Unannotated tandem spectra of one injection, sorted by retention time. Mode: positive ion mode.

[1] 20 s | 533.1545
M/Z | Height
127.039 | 0.03
170.032 | 0.03
182.033 | 0.12
191.038 | 0.34
195.086 | 0.18
200.043 | 0.28
242.058 | 0.03
261.029 | 0.07
263.059 | 0.27
272.064 | 0.48
273.070 | 0.04
279.039 | 0.15
281.071 | 0.26
321.050 | 0.12
323.081 | 0.04
332.083 | 0.05
344.086 | 0.14
353.092 | 0.40
362.096 | 1.00
363.067 | 0.03
363.099 | 0.10
381.072 | 0.04

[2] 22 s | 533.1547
M/Z | Height
161.026 | 0.04
182.035 | 0.07
191.039 | 0.36
195.086 | 0.13
200.044 | 0.29
201.047 | 0.03
242.055 | 0.06
251.061 | 0.06
254.051 | 0.03
261.029 | 0.11
263.058 | 0.19
272.066 | 0.42
279.039 | 0.14
281.071 | 0.17
321.046 | 0.12
332.082 | 0.03
344.086 | 0.11
353.090 | 0.46
354.088 | 0.04
362.097 | 1.00
363.067 | 0.04
363.099 | 0.13
381.070 | 0.04

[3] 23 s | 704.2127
M/Z | Height
163.059 | 0.08
353.091 | 0.04
362.097 | 0.25
365.105 | 1.00
366.109 | 0.11

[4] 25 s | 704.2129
M/Z | Height
163.059 | 0.08
353.090 | 0.04
362.096 | 0.22
365.105 | 1.00
366.109 | 0.10

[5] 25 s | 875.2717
M/Z | Height
353.092 | 0.08
362.097 | 1.00
363.102 | 0.12
533.155 | 0.09
533.657 | 0.06

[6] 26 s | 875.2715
M/Z | Height
353.093 | 0.07
362.097 | 1.00
363.098 | 0.12
364.099 | 0.03
533.157 | 0.10
533.657 | 0.05

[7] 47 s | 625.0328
M/Z | Height
477.990 | 0.05
540.005 | 0.12
558.015 | 0.04
622.029 | 1.00
623.031 | 0.18

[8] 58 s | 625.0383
M/Z | Height
477.988 | 0.04
540.006 | 0.12
558.016 | 0.04
622.029 | 1.00
623.032 | 0.18

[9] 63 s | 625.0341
M/Z | Height
477.989 | 0.05
540.006 | 0.11
558.017 | 0.04
622.029 | 1.00
623.032 | 0.17

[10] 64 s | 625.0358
M/Z | Height
477.988 | 0.04
540.006 | 0.12
558.017 | 0.04
622.029 | 1.00
623.032 | 0.17

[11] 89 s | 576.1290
M/Z | Height
105.032 | 0.11
174.021 | 0.10
180.064 | 0.09
192.032 | 0.32
210.044 | 0.43
218.012 | 0.25
228.054 | 0.19
229.059 | 0.03
236.022 | 0.56
237.025 | 0.06
254.033 | 1.00
255.035 | 0.10
272.044 | 0.22
309.091 | 0.04
327.101 | 0.29
328.102 | 0.09
345.112 | 0.21
346.118 | 0.04
353.080 | 0.06
358.062 | 0.04
371.091 | 0.10
397.071 | 0.45
398.075 | 0.08
415.081 | 0.77
416.088 | 0.15
417.086 | 0.03
453.028 | 0.09
471.038 | 0.07
510.051 | 0.05

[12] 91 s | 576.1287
M/Z | Height
105.032 | 0.17
174.023 | 0.09
180.066 | 0.08
192.033 | 0.18
210.042 | 0.31
218.012 | 0.20
228.053 | 0.22
236.022 | 0.66
237.026 | 0.09
254.033 | 1.00
255.036 | 0.13
272.045 | 0.24
309.091 | 0.07
327.100 | 0.26
345.111 | 0.22
346.115 | 0.04
353.081 | 0.04
371.086 | 0.10
397.071 | 0.43
398.079 | 0.06
415.081 | 0.73
416.083 | 0.15
417.088 | 0.04
453.032 | 0.05
471.034 | 0.07
510.042 | 0.04
528.062 | 0.04

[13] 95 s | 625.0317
M/Z | Height
477.989 | 0.04
540.005 | 0.12
558.018 | 0.04
622.029 | 1.00
623.032 | 0.18

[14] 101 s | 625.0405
M/Z | Height
477.990 | 0.05
540.006 | 0.12
558.016 | 0.04
622.029 | 1.00
623.031 | 0.17

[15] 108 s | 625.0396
M/Z | Height
477.988 | 0.04
540.006 | 0.11
558.016 | 0.04
622.029 | 1.00
623.032 | 0.18

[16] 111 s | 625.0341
M/Z | Height
477.989 | 0.04
540.006 | 0.11
558.016 | 0.04
622.029 | 1.00
623.032 | 0.16

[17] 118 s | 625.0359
M/Z | Height
477.989 | 0.05
540.005 | 0.12
558.016 | 0.04
622.029 | 1.00
623.032 | 0.18

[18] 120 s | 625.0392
M/Z | Height
477.989 | 0.05
540.006 | 0.11
558.016 | 0.04
622.029 | 1.00
623.032 | 0.17

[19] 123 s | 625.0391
M/Z | Height
475.993 | 0.03
477.990 | 0.05
540.006 | 0.13
558.016 | 0.05
622.029 | 1.00
623.031 | 0.17

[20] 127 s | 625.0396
M/Z | Height
477.989 | 0.04
540.006 | 0.11
558.017 | 0.04
622.029 | 1.00
623.031 | 0.18

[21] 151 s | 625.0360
M/Z | Height
477.989 | 0.04
540.005 | 0.12
558.016 | 0.04
622.029 | 1.00
623.032 | 0.17

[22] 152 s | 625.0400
M/Z | Height
477.988 | 0.04
540.006 | 0.11
558.016 | 0.04
622.029 | 1.00
623.032 | 0.18

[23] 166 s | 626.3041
M/Z | Height
477.987 | 0.04
478.991 | 0.06
540.005 | 0.04
541.010 | 0.12
559.020 | 0.04
622.029 | 0.07
623.033 | 1.00
624.034 | 0.27

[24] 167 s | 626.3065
M/Z | Height
393.965 | 0.03
477.992 | 0.04
478.989 | 0.04
541.008 | 0.13
559.017 | 0.04
622.028 | 0.08
623.033 | 1.00
624.035 | 0.26

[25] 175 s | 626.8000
M/Z | Height
331.960 | 0.04
353.957 | 0.03
393.967 | 0.04
395.960 | 0.03
413.978 | 0.04
457.992 | 0.05
458.987 | 0.03
477.993 | 0.04
478.989 | 0.03
479.995 | 0.04
540.001 | 0.06
541.007 | 0.14
542.011 | 0.14
559.029 | 0.05
560.024 | 0.03
622.028 | 0.07
623.032 | 0.39
624.033 | 1.00
625.042 | 0.12

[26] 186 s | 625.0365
M/Z | Height
477.989 | 0.04
540.006 | 0.12
558.017 | 0.04
622.029 | 1.00
623.032 | 0.17

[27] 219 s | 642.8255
M/Z | Height
70.066 | 0.07
127.088 | 0.04
155.081 | 0.21
186.120 | 0.03
205.080 | 0.07
241.127 | 0.06
269.125 | 0.03
284.120 | 0.05
302.134 | 1.00
303.136 | 0.17
401.201 | 0.04
528.280 | 0.10
602.029 | 0.04
629.328 | 0.05
640.302 | 0.05

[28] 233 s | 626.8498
M/Z | Height
415.971 | 0.04
478.988 | 0.06
479.989 | 0.03
542.011 | 0.10
559.021 | 0.03
622.030 | 0.05
623.030 | 0.33
624.034 | 1.00
625.032 | 0.10

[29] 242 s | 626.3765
M/Z | Height
478.994 | 0.03
540.003 | 0.03
541.007 | 0.11
559.020 | 0.04
623.031 | 1.00
624.034 | 0.27

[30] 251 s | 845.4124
M/Z | Height
70.066 | 0.11
86.098 | 0.06
104.053 | 0.04
159.091 | 0.07
183.149 | 1.00
184.152 | 0.12
185.092 | 0.03
188.070 | 0.14
205.096 | 0.16
211.144 | 0.46
212.144 | 0.06
268.163 | 0.10
318.181 | 0.18
331.122 | 0.04
415.232 | 0.59
416.238 | 0.14
484.233 | 0.05
546.274 | 0.04
598.284 | 0.04
600.300 | 0.04
612.301 | 0.04
621.301 | 0.05
629.291 | 0.04
638.803 | 0.03
668.832 | 0.03
677.821 | 0.05
678.305 | 0.04
686.824 | 0.05
687.321 | 0.04
729.366 | 0.04
729.867 | 0.04
743.371 | 0.09
743.867 | 0.10
744.370 | 0.04
836.903 | 0.04
845.412 | 0.72

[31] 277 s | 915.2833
M/Z | Height
70.066 | 0.05
86.097 | 0.11
129.100 | 0.04
157.134 | 0.41
158.134 | 0.05
183.148 | 0.24
184.153 | 0.03
185.091 | 0.07
185.127 | 0.36
203.138 | 0.08
211.144 | 0.29
212.145 | 0.06
216.139 | 0.04
253.191 | 0.05
255.141 | 0.04
284.126 | 0.07
284.160 | 0.04
298.208 | 0.08
300.116 | 0.03
300.192 | 1.00
301.194 | 0.22
302.192 | 0.03
342.200 | 0.05
399.257 | 0.06
413.237 | 0.18
687.023 | 0.04
688.027 | 0.03
711.016 | 0.03
725.348 | 0.03
730.386 | 0.04
765.363 | 0.05
824.416 | 0.06
824.930 | 0.03
859.438 | 0.03
859.937 | 0.04
860.940 | 0.04

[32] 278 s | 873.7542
M/Z | Height
70.067 | 0.15
118.070 | 0.08
129.102 | 0.10
141.101 | 0.09
146.058 | 0.09
159.091 | 0.19
169.098 | 0.10
183.148 | 0.56
188.069 | 0.72
189.071 | 0.14
205.096 | 0.59
206.094 | 0.07
211.144 | 0.40
212.104 | 0.33
256.129 | 0.11
318.181 | 0.25
408.203 | 0.10
408.706 | 0.11
415.233 | 1.00
416.233 | 0.26
419.197 | 0.08
462.242 | 0.07
465.222 | 0.13
513.748 | 0.08
516.212 | 0.07
534.219 | 0.30
535.220 | 0.07
570.291 | 0.09
570.800 | 0.08
587.239 | 0.10
605.257 | 0.28
690.348 | 0.25
718.343 | 0.48
719.341 | 0.26
720.348 | 0.08
815.382 | 0.08

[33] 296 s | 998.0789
M/Z | Height
101.071 | 0.11
136.075 | 0.16
169.132 | 0.08
197.128 | 0.09
211.144 | 0.13
230.113 | 0.14
231.169 | 0.11
249.160 | 0.26
258.108 | 0.35
277.155 | 0.21
292.129 | 0.13
310.215 | 0.07
324.228 | 0.09
405.213 | 0.58
406.215 | 0.15
421.171 | 0.14
441.307 | 0.32
506.259 | 0.10
534.256 | 0.55
535.259 | 0.16
615.876 | 0.08
672.414 | 0.07
730.379 | 0.13
730.954 | 0.15
731.456 | 0.12
731.957 | 0.09
843.459 | 0.19
844.467 | 0.09
882.498 | 0.12
882.997 | 0.11
898.555 | 0.07
900.483 | 0.10
939.044 | 0.11
939.539 | 0.10
940.039 | 0.07
998.081 | 1.00

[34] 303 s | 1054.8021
M/Z | Height
136.075 | 0.58
181.097 | 0.17
185.130 | 0.16
199.180 | 0.54
211.144 | 0.32
227.173 | 0.50
231.172 | 0.24
258.108 | 0.26
292.128 | 0.82
299.171 | 0.16
324.230 | 0.15
390.239 | 0.40
405.210 | 0.24
407.262 | 0.18
421.170 | 0.60
428.213 | 0.26
441.305 | 0.46
442.306 | 0.15
518.297 | 0.36
519.295 | 0.16
534.252 | 0.28
619.348 | 0.25
647.340 | 1.00
648.346 | 0.43
730.952 | 0.17
731.454 | 0.19
843.462 | 0.16
928.501 | 0.18
939.040 | 0.20
939.539 | 0.28
940.040 | 0.15
941.055 | 0.15
956.549 | 0.25
957.548 | 0.17
995.578 | 0.15
996.078 | 0.22

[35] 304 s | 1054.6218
M/Z | Height
86.095 | 0.11
136.076 | 0.41
169.132 | 0.11
181.098 | 0.15
183.149 | 0.15
197.128 | 0.10
199.180 | 0.33
211.143 | 0.19
227.175 | 0.42
231.168 | 0.11
258.109 | 0.22
292.129 | 0.56
293.133 | 0.10
324.227 | 0.10
390.239 | 0.24
405.214 | 0.20
407.267 | 0.13
421.172 | 0.40
428.212 | 0.11
441.308 | 0.39
442.311 | 0.11
518.297 | 0.26
519.300 | 0.09
534.253 | 0.17
619.345 | 0.16
647.341 | 0.65
648.342 | 0.23
730.957 | 0.10
843.462 | 0.12
844.461 | 0.09
939.038 | 0.11
939.538 | 0.12
956.546 | 0.16
995.582 | 0.11
996.078 | 0.12
1054.621 | 1.00

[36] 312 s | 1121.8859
M/Z | Height
120.079 | 0.56
136.074 | 0.66
169.132 | 0.72
183.147 | 0.29
185.164 | 0.42
197.128 | 0.66
211.143 | 0.38
213.158 | 0.52
231.170 | 0.67
258.109 | 0.41
292.129 | 0.51
310.213 | 0.78
311.215 | 0.29
354.213 | 0.31
421.172 | 0.61
441.306 | 0.90
615.870 | 0.30
730.955 | 1.00
731.459 | 0.63
731.957 | 0.37
743.749 | 0.52
744.081 | 0.48
744.417 | 0.44
793.106 | 0.28
830.794 | 0.43
831.136 | 0.30
868.153 | 0.27
868.824 | 0.26
910.994 | 0.26
1008.543 | 0.39
1008.885 | 0.51
1009.219 | 0.30
1094.680 | 0.54
1095.665 | 0.33
1115.615 | 0.31
1116.116 | 0.32

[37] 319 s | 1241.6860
M/Z | Height
143.117 | 0.37
231.171 | 0.47
233.127 | 0.39
261.123 | 0.39
268.167 | 0.34
292.130 | 0.36
421.171 | 0.38
441.306 | 1.00
613.804 | 0.37
649.321 | 0.88
649.824 | 0.57
722.852 | 0.54
723.360 | 0.33
730.954 | 0.73
731.454 | 0.59
731.958 | 0.31
734.374 | 0.74
734.878 | 0.55
735.381 | 0.31
779.398 | 0.38
807.909 | 0.75
808.411 | 0.67
864.452 | 0.85
864.952 | 0.81
865.448 | 0.36
898.555 | 0.37
920.995 | 0.60
921.497 | 0.61
1094.670 | 0.46
1131.081 | 0.64
1131.579 | 0.69
1132.081 | 0.41
1132.574 | 0.34
1151.693 | 0.94
1152.702 | 0.54
1241.687 | 0.56

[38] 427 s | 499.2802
M/Z | Height
120.964 | 0.04
184.073 | 0.07
195.005 | 0.13
339.288 | 0.47
340.292 | 0.09
379.284 | 0.09
441.233 | 0.16
459.250 | 1.00
460.253 | 0.17
475.214 | 0.16
476.216 | 0.04

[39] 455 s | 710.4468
M/Z | Height
177.111 | 0.03
708.494 | 0.02
710.442 | 1.00

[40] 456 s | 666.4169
M/Z | Height
133.085 | 0.01
184.074 | 0.01
666.417 | 1.00

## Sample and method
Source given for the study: food metagenome
Instrument: maXis
Study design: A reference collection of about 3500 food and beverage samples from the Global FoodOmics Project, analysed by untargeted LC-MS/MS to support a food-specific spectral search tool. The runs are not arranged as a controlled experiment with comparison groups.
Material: food and beverage
Extract: ethanol
Method: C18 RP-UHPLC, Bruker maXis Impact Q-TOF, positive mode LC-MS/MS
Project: Global Foodomics dataset 3500
